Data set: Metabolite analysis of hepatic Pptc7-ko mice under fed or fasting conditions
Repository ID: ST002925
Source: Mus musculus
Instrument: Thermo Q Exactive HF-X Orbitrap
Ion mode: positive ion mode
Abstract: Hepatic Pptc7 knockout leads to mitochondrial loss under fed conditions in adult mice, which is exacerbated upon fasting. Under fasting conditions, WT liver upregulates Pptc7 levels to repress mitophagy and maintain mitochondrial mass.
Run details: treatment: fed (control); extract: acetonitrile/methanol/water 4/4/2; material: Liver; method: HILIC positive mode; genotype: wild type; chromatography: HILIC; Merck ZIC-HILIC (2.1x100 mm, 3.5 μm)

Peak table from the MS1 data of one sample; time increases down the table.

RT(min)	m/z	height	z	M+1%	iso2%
11.81	511.0965	2.2e6	1	18	-
11.81	106.0866	1.4e6	1	5	-
11.81	360.1414	1.1e6	-	-	-
11.81	241.1545	1.0e6	-	-	-
11.81	691.0623	4.1e5	1	24	50
11.81	148.0968	3.1e5	-	-	-
11.81	227.1249	2.6e5	-	-	-
11.82	138.0580	1.6e6	-	-	-
11.82	229.1181	6.0e5	-	-	-
11.82	120.0477	5.5e5	-	-	-
11.82	673.0699	4.3e5	1	30	27
11.82	213.1232	2.9e5	-	-	-
11.83	635.1409	3.4e6	1	25	12
11.83	307.0830	2.2e6	2	23	-
11.83	527.0704	1.0e6	1	15	-
11.83	484.1166	5.2e5	1	16	-
11.83	360.1286	3.9e5	-	-	-
11.83	568.1380	3.6e5	1	28	-
11.83	234.0871	2.9e5	-	-	-
11.83	290.1699	2.8e5	-	-	-
11.83	199.9990	2.6e5	-	-	-
11.84	110.0716	2.1e6	1	5	4
11.84	250.0508	5.3e5	-	-	-
11.84	242.1149	5.3e5	-	-	-
11.84	766.0649	4.9e5	1	32	-
11.84	707.0341	3.8e5	1	31	71
11.84	247.1287	3.2e5	-	-	-
11.85	296.0658	1.7e6	1	8	7
11.85	234.1083	1.3e6	1	9	-
11.85	106.0866	1.2e6	-	-	-
11.85	130.0863	9.0e5	-	-	-
11.85	231.1702	8.8e5	1	10	-
11.85	225.2072	6.6e5	-	-	-
11.85	782.0382	6.2e5	1	27	-
11.85	134.0812	5.1e5	-	-	-
11.85	673.0986	4.6e5	1	24	16
11.86	100.0874	2.2e6	-	-	-
11.88	689.0707	8.2e5	1	25	-
11.88	727.0268	4.1e5	1	28	37
11.91	311.1017	1.0e6	1	11	5
11.92	349.0576	4.7e5	-	-	-
11.94	348.7846	3.1e5	-	-	-
11.96	96.9282	1.1e6	-	-	-
11.96	176.8939	8.8e5	-	-	-
11.97	112.8960	9.2e5	-	-	-
11.97	392.9061	3.1e5	-	-	-
11.97	348.8067	2.7e5	-	-	-
11.98	139.9146	3.3e6	-	-	-
11.98	200.0682	2.7e6	1	10	8
11.98	152.0220	1.8e6	1	5	9
11.98	250.0508	1.5e6	1	9	8
11.98	394.0428	8.8e5	1	13	12
11.98	250.8840	8.7e5	-	-	-
11.98	137.0439	6.7e5	-	-	-
11.98	136.8352	5.2e5	-	-	-
11.98	231.9883	3.6e5	-	-	-
11.98	312.8267	3.2e5	-	-	-
11.99	158.0402	4.8e5	-	-	-
11.99	80.9937	3.7e5	-	-	-
11.99	235.1502	2.7e5	-	-	-
11.99	492.0199	2.6e5	-	-	-
12.00	310.8286	1.0e6	-	-	-
12.00	214.8498	9.1e5	-	-	-
12.00	408.8056	6.3e5	-	-	-
12.00	484.7940	5.7e5	1	13	-
12.00	348.0275	4.2e5	-	-	-
12.00	799.3861	4.1e5	1	54	29
12.00	506.7830	3.5e5	-	-	-
12.00	446.7618	2.9e5	-	-	-
12.00	410.8036	2.6e5	-	-	-
12.00	177.9666	2.5e5	-	-	-
12.01	290.8833	3.1e6	1	4	25
12.01	372.8290	1.8e6	1	6	36
12.01	336.8894	1.7e6	-	-	-
12.01	237.8915	1.5e6	-	-	-
12.01	238.9132	1.4e6	1	5	-
12.01	96.9281	1.2e6	-	-	-
12.01	335.8682	8.8e5	1	27	31
12.01	470.8058	8.2e5	1	10	44
12.01	122.9246	5.5e5	-	-	-
12.01	822.7782	5.5e5	1	25	-
12.01	318.8786	5.2e5	-	-	-
12.01	630.8251	5.1e5	-	-	-
12.01	220.9013	5.0e5	-	-	-
12.01	486.8374	4.3e5	-	-	-
12.01	192.9065	3.9e5	-	-	-
12.01	531.8233	3.9e5	1	46	46
12.01	544.7606	3.8e5	-	-	-
12.01	582.7708	3.7e5	-	-	-
12.01	778.7241	3.2e5	-	-	-
12.01	680.7471	3.1e5	-	-	-
12.01	668.7597	2.9e5	-	-	-
12.01	308.8497	2.9e5	-	-	-
12.01	629.8007	2.7e5	-	-	-
12.01	136.5488	2.7e5	-	-	-
12.01	137.3334	2.7e5	-	-	-
12.02	724.8017	1.2e6	1	13	60
12.02	138.9195	3.9e5	-	-	-
12.02	239.8897	3.2e5	-	-	-
12.02	568.7821	3.1e5	-	-	-
12.02	582.7166	2.9e5	-	-	-
12.02	780.7227	2.6e5	-	-	-
12.03	532.8448	6.9e5	1	13	-
12.03	334.8733	6.6e5	-	-	-
12.03	434.8668	6.3e5	-	-	-
12.03	141.9127	5.5e5	-	-	-
12.03	666.7596	4.9e5	-	-	-
12.03	433.8455	4.6e5	-	-	-
12.03	157.0455	3.7e5	-	-	-
12.04	81.9884	1.4e6	-	-	-
12.04	96.9282	1.3e6	-	-	-
12.04	140.9363	1.0e6	-	-	-
12.04	112.8960	9.7e5	-	-	-
12.04	824.7772	3.7e5	-	-	-
12.04	530.8269	3.4e5	-	-	-
12.04	386.8167	2.8e5	-	-	-
12.04	446.7824	2.7e5	-	-	-
12.04	764.7384	2.6e5	-	-	-
12.04	516.8706	2.6e5	-	-	-
12.05	610.8509	3.2e6	1	12	43
12.05	708.8280	9.3e5	1	19	60
12.05	291.1548	6.9e5	-	-	-
12.05	806.8050	4.5e5	-	-	-
12.05	650.7856	4.0e5	-	-	-
12.05	329.1108	3.6e5	-	-	-
12.05	552.8092	3.3e5	-	-	-
12.05	614.8494	3.2e5	-	-	-
12.05	367.0667	3.1e5	-	-	-
12.05	294.9293	2.8e5	-	-	-
12.05	808.8028	2.8e5	-	-	-
12.06	356.8552	1.0e6	-	-	-
12.07	454.8319	4.8e5	-	-	-
12.07	790.8307	3.1e5	-	-	-
12.08	594.8771	2.2e6	1	11	34
12.08	692.8540	7.2e5	1	19	46
12.08	320.9156	4.2e5	-	-	-
12.08	312.0609	4.1e5	-	-	-
12.08	796.5244	3.8e5	1	40	-
12.08	276.9079	3.8e5	-	-	-
12.08	302.9047	3.3e5	-	-	-
12.08	358.8531	2.9e5	-	-	-
12.09	274.9094	1.9e6	-	-	-
12.09	81.9884	1.2e6	-	-	-
12.09	294.8548	4.2e5	-	-	-
12.09	296.0867	4.1e5	-	-	-
12.09	634.8117	3.0e5	-	-	-
12.09	392.8320	2.8e5	-	-	-
12.10	578.9034	2.0e6	1	13	33
12.10	453.1671	8.0e5	-	-	-
12.10	676.8802	6.6e5	-	-	-
12.10	438.8581	5.7e5	-	-	-
12.10	319.8945	5.1e5	-	-	-
12.10	140.0680	4.4e5	-	-	-
12.10	774.8570	3.3e5	-	-	-
12.10	536.8353	3.3e5	-	-	-
12.10	378.0690	3.1e5	-	-	-
12.11	176.1281	2.0e6	-	-	-
12.11	702.4127	1.8e6	1	36	10
12.11	660.9064	7.8e5	1	15	28
12.11	198.1100	5.6e5	-	-	-
12.11	221.9175	3.6e5	-	-	-
12.11	758.8831	3.2e5	-	-	-
12.12	562.9295	1.9e6	1	13	24
12.12	258.9356	1.8e6	1	7	12
12.12	196.8778	1.7e6	-	-	-
12.12	201.9336	1.4e6	-	-	-
12.12	340.8812	1.4e6	1	7	21
12.12	185.9597	4.9e5	-	-	-
12.12	278.8808	4.7e5	-	-	-
12.12	520.8614	3.9e5	-	-	-
12.13	158.9220	1.5e6	-	-	-
12.13	644.9324	9.4e5	1	16	24
12.13	422.8842	6.5e5	-	-	-
12.13	726.9353	4.4e5	-	-	-
12.13	303.9207	4.1e5	-	-	-
12.13	504.8874	3.9e5	-	-	-
12.13	602.8642	3.1e5	-	-	-
12.13	742.9093	3.0e5	-	-	-
12.13	360.8841	3.0e5	-	-	-
12.14	324.9073	1.8e6	1	7	17
12.14	78.9563	1.6e6	-	-	-
12.14	161.9927	1.2e6	1	5	8
12.14	586.8899	4.0e5	-	-	-
12.16	406.9103	8.4e5	1	10	16
12.16	123.9409	6.2e5	-	-	-
12.16	270.9565	3.4e5	-	-	-
12.17	546.9555	2.7e6	1	15	14
12.17	180.9038	1.7e6	-	-	-
12.17	488.9134	6.8e5	-	-	-
12.17	184.0944	4.0e5	-	-	-
12.17	280.0919	3.7e5	-	-	-
12.17	808.9380	2.6e5	-	-	-
12.18	308.9333	3.0e6	-	-	-
12.18	628.9584	1.3e6	1	18	18
12.18	710.9615	7.6e5	1	17	17
12.18	262.9068	7.2e5	-	-	-
12.18	287.9466	7.0e5	-	-	-
12.18	570.9165	6.7e5	-	-	-
12.18	205.9438	4.9e5	-	-	-
12.18	652.9194	4.3e5	-	-	-
12.18	792.9645	3.7e5	1	19	-
12.18	344.9099	3.3e5	-	-	-
12.18	734.9219	3.2e5	-	-	-
12.18	266.9229	3.0e5	-	-	-
12.18	105.0623	2.6e5	-	-	-
12.19	242.9617	3.2e6	1	5	7
12.19	612.9845	2.7e6	1	15	8
12.19	679.0136	1.9e6	1	19	-
12.19	390.9363	1.7e6	1	8	7
12.19	694.9876	1.2e6	1	18	11
12.19	472.9397	1.2e6	1	10	-
12.19	761.0162	1.0e6	1	15	-
12.19	554.9425	9.9e5	1	13	12
12.19	685.4355	9.2e5	1	47	14
12.19	776.9905	7.9e5	1	20	-
12.19	636.9455	6.9e5	1	15	-
12.19	254.9826	5.5e5	-	-	-
12.19	843.0196	5.2e5	-	-	-
12.19	136.0482	3.8e5	-	-	-
12.19	369.9498	3.2e5	-	-	-
12.19	451.9529	3.1e5	-	-	-
12.19	858.9936	3.1e5	1	31	-
12.19	816.9256	2.9e5	-	-	-
12.20	140.0682	1.7e6	1	7	-
12.20	718.9485	4.3e5	-	-	-
12.20	184.0734	3.4e5	-	-	-
12.20	344.9843	2.8e5	-	-	-
12.21	228.0217	2.3e6	1	6	-
12.21	538.9687	1.1e6	1	15	-
12.21	620.9718	6.6e5	1	17	-
12.21	250.1024	6.2e5	-	-	-
12.21	353.9757	3.6e5	-	-	-
12.21	250.9488	3.6e5	-	-	-
12.21	784.9773	3.2e5	-	-	-
12.21	800.9516	2.7e5	-	-	-
12.22	164.9300	1.9e6	-	-	-
12.22	374.9624	1.9e6	-	-	-
12.22	142.9481	1.8e6	-	-	-
12.22	456.9655	1.4e6	1	11	-
12.22	168.0994	1.1e6	1	10	-
12.22	271.9727	8.3e5	-	-	-
12.22	183.9746	7.8e5	-	-	-
12.22	246.9329	6.7e5	-	-	-
12.22	702.9745	4.0e5	1	25	-
12.22	328.9358	3.9e5	-	-	-
12.22	270.9775	3.3e5	-	-	-
12.22	435.9788	2.8e5	-	-	-
12.23	148.9933	5.3e5	-	-	-
12.24	189.9697	5.7e5	-	-	-
12.25	107.9671	8.6e5	-	-	-
12.26	138.9383	6.8e5	-	-	-
12.26	262.9816	2.7e5	-	-	-
12.30	94.9301	5.3e5	-	-	-
12.38	389.1317	7.7e5	1	16	-
12.43	106.0866	5.8e5	-	-	-
12.44	136.0618	5.5e5	-	-	-
12.45	100.0874	2.7e6	1	5	4
12.45	162.1124	2.6e6	1	7	-
12.45	134.1176	7.0e5	-	-	-
12.45	223.0746	6.3e5	1	6	-
12.45	204.1230	4.7e5	1	10	-
12.45	101.0714	4.4e5	-	-	-
12.45	721.5067	4.1e5	1	42	-
12.45	138.0581	3.9e5	-	-	-
12.45	111.0556	3.1e5	-	-	-
12.45	276.1553	3.0e5	-	-	-
12.47	125.9379	6.3e5	-	-	-
12.47	174.1490	2.8e5	-	-	-
12.48	86.9092	2.9e6	-	-	-
12.49	255.1007	2.6e6	1	11	5
12.50	277.0828	5.4e5	-	-	-
12.53	101.0601	2.8e6	1	7	-
12.53	198.0890	2.7e5	-	-	-
12.54	182.1150	2.2e6	1	12	-
12.54	663.4537	1.6e6	-	-	-
12.54	222.0048	4.2e5	-	-	-
12.55	238.1105	3.5e5	-	-	-
12.59	160.6304	1.2e6	-	-	-
12.59	159.6387	1.2e6	-	-	-
12.59	160.0040	6.6e5	-	-	-
12.59	222.0549	4.6e5	-	-	-
12.59	276.1915	3.8e5	-	-	-
12.60	160.0963	7.3e5	-	-	-
12.60	664.4571	7.0e5	-	-	-
12.63	335.0635	5.9e5	-	-	-
12.64	160.0006	1.9e6	-	-	-
12.64	680.4796	3.3e5	-	-	-
12.65	160.2643	1.9e6	1	9	-
12.65	181.0284	1.9e6	-	-	-
12.65	185.9594	2.6e5	-	-	-
12.66	86.9092	1.0e6	-	-	-
12.66	314.0747	5.1e5	-	-	-
12.69	104.1074	3.3e6	-	-	-
12.70	124.0871	6.0e5	-	-	-
12.71	90.0919	3.7e5	-	-	-
12.72	272.0175	2.6e5	-	-	-
12.72	241.1295	2.6e5	-	-	-
12.73	120.9664	6.9e5	-	-	-
12.73	118.1229	5.3e5	-	-	-
12.73	69.0454	2.9e5	-	-	-
12.76	225.2073	5.1e5	-	-	-
12.76	128.9537	4.2e5	-	-	-
12.77	721.5068	4.9e5	-	-	-
12.80	274.2739	4.2e5	-	-	-
12.81	79.9903	8.1e5	-	-	-
12.82	138.0581	8.6e5	-	-	-
12.82	111.0556	4.9e5	-	-	-
12.82	95.0608	3.2e5	-	-	-
12.84	101.0714	5.2e5	-	-	-
12.84	116.1073	3.1e5	-	-	-
12.89	455.1627	4.9e5	1	21	-
12.91	162.1124	2.7e6	1	8	-
12.91	129.1024	4.8e5	1	9	-
12.91	201.9642	4.4e5	-	-	-
12.92	185.9902	1.2e6	-	-	-
12.92	283.0454	9.9e5	-	-	-
12.92	205.0349	8.1e5	1	5	-
12.92	124.0871	6.1e5	-	-	-
12.92	143.0297	6.1e5	-	-	-
12.92	305.0273	5.9e5	-	-	-
12.92	179.9822	3.8e5	-	-	-
12.92	72.0815	2.8e5	-	-	-
12.92	327.0092	2.7e5	-	-	-
12.95	101.0714	4.8e5	1	7	-
12.99	79.9904	7.4e5	-	-	-
12.99	116.1073	3.2e5	-	-	-
13.02	69.0454	3.6e5	-	-	-
13.03	74.0607	5.5e5	-	-	-
13.04	95.0609	1.4e6	-	-	-
13.07	116.1073	3.2e5	-	-	-
13.08	156.0421	1.4e6	-	-	-
13.14	84.9119	3.4e5	-	-	-
13.19	425.0444	5.6e5	1	15	-
13.22	106.0867	8.4e5	-	-	-
13.24	170.0576	3.0e5	-	-	-
13.25	170.0924	8.0e5	-	-	-
13.29	101.0714	4.9e5	-	-	-
13.36	111.0557	5.3e5	-	-	-
13.38	157.0801	5.8e5	-	-	-
13.38	230.2478	3.4e5	-	-	-
13.38	132.1020	2.6e5	-	-	-
13.39	196.0734	1.2e6	1	7	-
13.45	404.1750	5.4e5	1	22	-
13.48	129.1024	2.7e5	1	11	-
13.51	249.0634	1.2e6	1	10	-
13.52	204.1231	7.8e5	-	-	-
13.59	100.0874	3.0e6	-	-	-
13.59	104.0711	3.0e5	-	-	-
13.62	88.0763	3.3e6	1	5	-
13.65	210.0890	5.7e5	1	9	-
13.65	271.1053	2.7e5	1	8	-
13.67	110.0717	1.1e6	1	7	-
13.67	108.0560	3.6e5	-	-	-
13.75	685.4356	5.4e5	-	-	-
13.86	152.0707	2.7e5	-	-	-
13.89	233.1496	3.3e6	1	11	1
13.89	144.1020	5.3e5	1	6	-
13.92	194.0577	1.4e6	1	6	-
13.92	130.0864	2.8e5	1	9	-
13.92	216.0398	2.7e5	-	-	-
13.97	116.1073	2.9e5	-	-	-
13.99	345.0781	3.3e5	1	11	-
14.15	686.4390	2.7e5	-	-	-
14.16	246.1560	5.3e5	1	8	-
14.20	107.9672	3.9e5	-	-	-
14.29	96.0449	2.7e5	-	-	-
14.30	284.0325	1.4e6	1	7	3
14.30	222.0292	8.7e5	1	5	8
14.30	262.0506	7.1e5	-	-	-
14.30	367.1394	6.8e5	1	10	-
14.30	389.1212	5.4e5	1	13	-
14.30	362.0097	5.4e5	1	9	-
14.30	86.0970	3.1e5	1	7	-
14.30	228.0371	2.6e5	-	-	-
14.31	102.0918	2.4e6	1	5	-
14.32	120.1021	1.2e6	1	6	-
14.32	111.0556	3.7e5	-	-	-
14.38	101.0714	4.4e5	-	-	-
14.46	74.0607	4.2e5	-	-	-
14.48	318.2022	4.1e5	1	17	-
14.57	116.1073	3.0e5	-	-	-
14.62	298.0967	4.4e5	1	14	-
14.62	250.0933	4.3e5	1	12	-
14.68	203.1390	2.5e5	1	9	-
14.71	118.1229	4.1e5	-	-	-
14.87	375.2237	7.3e5	1	18	-
15.08	218.1499	1.8e6	1	10	-
15.12	232.1404	9.3e5	1	10	-
15.14	132.0769	1.8e6	1	5	-
15.14	126.0221	6.8e5	-	-	-
15.16	295.1499	3.6e5	1	13	-
15.33	139.0577	2.5e5	-	-	-
15.34	484.2766	1.4e6	1	25	4
15.34	242.6419	1.3e6	2	22	-
15.41	357.1225	1.3e6	1	15	5
15.52	177.1233	1.7e6	1	8	-
15.74	139.0577	2.6e5	-	-	-
16.03	139.0577	2.7e5	-	-	-
16.17	158.1288	2.6e5	1	8	-
16.19	204.1475	4.3e5	-	-	-
